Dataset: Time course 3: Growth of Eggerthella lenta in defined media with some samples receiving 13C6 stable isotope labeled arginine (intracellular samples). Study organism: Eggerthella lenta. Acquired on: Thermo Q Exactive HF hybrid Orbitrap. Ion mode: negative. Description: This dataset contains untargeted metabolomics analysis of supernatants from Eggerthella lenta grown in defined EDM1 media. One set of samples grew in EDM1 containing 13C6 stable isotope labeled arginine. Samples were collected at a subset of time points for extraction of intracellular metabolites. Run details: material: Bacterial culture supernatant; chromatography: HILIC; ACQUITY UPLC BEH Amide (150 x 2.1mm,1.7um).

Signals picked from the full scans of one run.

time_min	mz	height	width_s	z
8.43	297.9252	6.8e3	11	-
8.45	115.8980	4.1e4	7	-
8.45	144.8915	2.1e4	28	-
8.45	435.8946	7.8e3	32	-
8.45	186.0772	7.7e3	7	-
8.45	108.0456	7.0e3	8	-
8.47	116.9333	1.1e4	12	-
8.47	144.9301	1.0e4	36	-
8.47	158.0459	9.7e3	17	-
8.47	119.0237	8.0e3	23	-
8.47	161.9030	7.2e3	17	-
8.47	92.9201	7.1e3	7	-
8.48	116.0717	8.0e4	52	-
8.48	299.9193	7.7e4	50	-
8.48	90.9872	3.5e4	4	-
8.48	316.9095	3.3e4	49	-
8.48	170.8710	1.8e4	62	-
8.48	157.9313	1.4e4	15	-
8.48	293.1763	1.4e4	78	-
8.48	417.8551	1.4e4	38	-
8.48	406.8472	8.2e3	19	-
8.48	305.8851	7.8e3	44	-
8.48	404.8467	7.2e3	24	-
8.49	164.0388	5.4e4	4	-
8.49	180.8997	5.3e4	91	-
8.49	192.9002	2.9e4	88	-
8.49	147.0003	2.5e4	8	-
8.49	116.9529	2.1e4	8	-
8.49	101.9809	1.8e4	25	-
8.49	100.9534	1.8e4	10	-
8.49	144.9571	1.7e4	8	-
8.49	218.9636	8.4e3	26	-
8.49	185.9160	8.2e3	17	-
8.49	219.9501	7.2e3	9	-
8.49	157.0983	7.2e3	9	-
8.49	110.0248	7.1e3	13	-
8.51	134.8651	6.8e4	96	-
8.51	232.0263	2.0e4	4	-
8.51	215.8687	1.6e4	52	-
8.51	123.0088	1.5e4	32	-
8.51	218.8536	8.8e3	64	-
8.51	105.0194	8.3e3	9	-
8.51	128.8781	8.0e3	5	-
8.51	189.0882	7.7e3	11	-
8.51	256.9207	7.5e3	14	-
8.51	236.8877	7.4e3	11	-
8.52	145.0619	1.3e4	5	-
8.52	303.8964	8.0e3	5	-
8.53	100.9148	1.9e4	14	-
8.53	112.9635	1.8e4	44	-
8.53	165.0226	1.4e4	32	-
8.53	84.0092	1.1e4	13	-
8.53	124.0404	9.5e3	9	-
8.53	201.9578	8.2e3	13	-
8.53	113.0245	7.9e3	8	-
8.53	130.0591	7.5e3	24	-
8.53	116.8975	7.1e3	7	-
8.55	100.9155	2.0e4	5	-
8.55	164.0353	9.3e3	36	-
8.55	90.0279	8.2e3	17	-
8.56	118.9268	4.8e4	39	-
8.56	209.9191	1.9e4	92	-
8.56	171.8315	1.8e4	20	-
8.56	128.0086	1.2e4	39	-
8.56	213.0735	8.0e3	5	-
8.56	338.7959	7.8e3	15	-
8.56	158.0784	7.8e3	10	-
8.56	277.8285	7.1e3	7	-
8.57	188.9416	3.2e4	47	1
8.57	267.8482	2.4e4	11	-
8.57	197.8900	2.2e4	71	-
8.57	100.9518	2.0e4	17	-
8.57	196.8772	1.5e4	28	-
8.57	100.9374	1.1e4	7	-
8.57	173.0820	9.5e3	7	-
8.57	184.8685	8.7e3	33	-
8.57	279.8569	7.2e3	23	-
8.57	401.9259	7.1e3	30	-
8.58	215.8769	8.1e4	30	-
8.58	257.8194	6.2e4	19	-
8.58	255.8224	5.7e4	16	-
8.58	214.8800	5.5e4	47	-
8.58	315.8335	3.9e4	7	-
8.58	265.8511	2.9e4	69	-
8.58	390.8708	2.2e4	23	-
8.58	216.8764	1.4e4	11	-
8.58	257.8568	1.3e4	37	-
8.58	164.8361	1.1e4	25	-
8.58	242.8732	1.0e4	34	-
8.58	234.8509	9.6e3	32	-
8.58	119.9242	8.4e3	60	-
8.58	479.9702	7.9e3	4	-
8.58	170.0459	7.9e3	50	-
8.58	200.8514	7.8e3	7	-
8.58	190.9235	7.0e3	26	-
8.59	248.9220	7.2e4	14	1
8.59	233.9302	5.7e4	40	-
8.59	172.0228	4.6e4	5	-
8.59	411.9829	2.8e4	7	-
8.59	259.8163	2.4e4	6	-
8.59	219.8455	2.3e4	20	-
8.59	341.9999	2.2e4	5	-
8.59	162.8391	2.1e4	63	-
8.59	189.0129	2.0e4	5	-
8.59	203.9602	1.8e4	3	-
8.59	185.9474	1.8e4	37	-
8.59	203.9368	1.4e4	15	-
8.59	221.8426	1.4e4	56	-
8.59	218.8767	1.4e4	9	-
8.59	189.9403	1.3e4	8	-
8.59	240.0104	1.2e4	3	-
8.59	241.8992	1.1e4	7	-
8.59	428.9729	1.0e4	3	-
8.59	135.9025	9.4e3	25	-
8.59	143.9520	9.2e3	10	-
8.59	148.9103	7.9e3	11	-
8.59	319.8274	7.4e3	20	-
8.59	92.0255	6.8e3	8	-
8.59	85.9996	6.8e3	9	-
8.61	187.8611	4.5e4	52	-
8.61	140.9862	3.0e4	97	-
8.61	317.8304	2.7e4	20	-
8.61	231.8654	1.8e4	13	-
8.61	368.8581	1.1e4	11	-
8.61	193.9320	8.4e3	5	-
8.62	98.9491	1.6e4	33	-
8.62	115.9158	1.6e4	10	-
8.62	211.8856	1.1e4	69	-
8.63	146.9979	2.7e4	17	-
8.63	189.8579	2.5e4	48	-
8.63	212.1304	1.5e4	25	-
8.63	410.8238	8.7e3	8	-
8.63	175.9088	7.4e3	8	-
8.65	146.9686	3.0e4	9	-
8.65	116.9306	2.2e4	8	-
8.67	131.0462	8.3e3	5	-
8.67	375.8784	7.7e3	12	-
8.69	90.9871	4.5e4	3	-
8.71	214.0334	1.2e4	3	-
8.72	174.8288	1.1e4	21	-
8.72	124.0404	7.1e3	13	-
8.75	98.9393	5.3e4	96	-
8.75	116.9065	1.8e4	11	-
8.75	100.9159	1.3e4	11	-
8.75	128.0097	1.0e4	11	-
8.75	231.9990	9.9e3	17	-
8.76	197.9633	6.8e4	79	-
8.76	180.1086	4.1e4	4	-
8.76	242.0761	3.6e4	3	-
8.76	148.9702	3.2e4	69	-
8.76	168.8364	3.2e4	37	-
8.76	131.0826	3.1e4	4	-
8.76	146.9326	2.9e4	16	-
8.76	61.9792	2.7e4	12	-
8.76	136.0993	1.9e4	2	-
8.76	225.0618	1.9e4	5	-
8.76	144.8912	1.8e4	25	-
8.76	240.9111	1.8e4	81	-
8.76	146.9591	1.5e4	30	-
8.76	126.8811	1.2e4	64	-
8.76	212.0634	1.1e4	43	-
8.76	290.8540	9.7e3	40	-
8.76	130.9922	9.4e3	62	-
8.77	93.0080	3.6e4	107	-
8.77	147.9630	1.7e4	60	-
8.77	212.0209	1.5e4	12	-
8.77	84.0091	1.1e4	11	-
8.77	92.9289	9.8e3	15	-
8.77	62.9853	7.6e3	6	-
8.79	61.9976	2.6e4	15	-
8.79	95.9762	8.5e3	16	-
8.79	110.0248	8.3e3	102	-
8.80	211.9148	7.1e3	33	-
8.81	172.8679	1.2e4	78	-
8.81	217.9011	9.0e3	63	-
8.81	406.8471	6.9e3	12	-
8.82	119.9470	8.1e4	75	-
8.82	119.9076	2.5e4	28	-
8.82	160.8421	2.5e4	59	-
8.82	210.0595	7.4e3	32	-
8.84	172.8303	2.2e4	42	-
8.84	274.8914	8.1e3	12	-
8.85	212.0181	1.5e4	24	-
8.86	91.0003	2.0e4	20	-
8.86	195.8554	1.8e4	24	-
8.86	112.9636	1.8e4	25	-
8.86	230.9013	9.7e3	31	-
8.88	207.9187	5.2e4	95	-
8.88	540.8223	8.0e3	5	-
8.88	100.0405	7.9e3	36	-
8.88	303.8962	7.3e3	31	-
8.88	303.9136	6.8e3	6	-
8.89	146.9690	2.9e4	7	1
8.89	146.9998	2.9e4	15	-
8.89	144.9568	1.6e4	19	-
8.89	144.9262	1.6e4	5	-
8.89	212.1342	1.4e4	14	-
8.89	256.9207	7.4e3	16	-
8.90	170.8333	4.0e4	46	-
8.90	115.9447	3.1e4	18	-
